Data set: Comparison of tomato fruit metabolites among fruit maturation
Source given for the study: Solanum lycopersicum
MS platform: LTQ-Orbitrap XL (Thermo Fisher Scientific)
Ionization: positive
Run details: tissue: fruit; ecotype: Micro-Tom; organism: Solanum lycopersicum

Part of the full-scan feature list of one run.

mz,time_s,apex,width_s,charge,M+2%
382.831,1497,1.9e5,12,-,-
118.397,1497,1.7e5,8,-,-
372.181,1497,1.7e5,8,-,-
954.593,1497,1.5e5,10,-,-
899.464,1497,1.5e5,8,-,-
295.095,1497,1.2e5,12,-,-
543.776,1497,9.4e4,7,-,-
103.390,1497,8.9e4,7,-,-
273.140,1497,8.7e4,6,-,-
138.824,1497,8.4e4,8,-,-
159.354,1497,8.3e4,7,-,-
1387.586,1497,7.0e4,10,-,-
559.746,1497,5.8e4,12,-,-
118.285,1499,4.2e5,8,-,-
1078.563,1499,4.0e5,7,2,-
1101.072,1499,1.7e5,7,2,-
953.904,1499,1.5e5,11,-,-
1090.818,1499,1.3e5,10,-,-
568.765,1500,2.3e5,10,2,-
636.367,1500,2.2e5,12,-,-
636.462,1500,2.0e5,7,-,-
898.264,1500,1.4e5,12,-,-
636.348,1500,1.3e5,8,-,-
555.318,1500,1.1e5,11,2,-
636.480,1500,1.1e5,6,-,-
954.530,1501,1.6e5,11,-,-
1081.566,1501,1.1e5,10,-,-
705.717,1502,3.4e5,6,3,-
715.383,1502,2.7e5,7,3,-
577.375,1503,4.2e5,12,2,-
700.042,1503,4.0e5,7,3,-
460.272,1503,2.2e5,5,-,-
414.318,1503,1.9e5,26,-,-
706.720,1503,1.3e5,7,-,-
198.662,1505,3.8e5,15,-,-
325.120,1505,3.7e5,10,-,-
578.028,1505,3.4e5,5,-,-
1058.047,1505,3.3e5,6,-,-
100.279,1505,2.9e5,14,-,-
577.961,1505,2.8e5,15,-,-
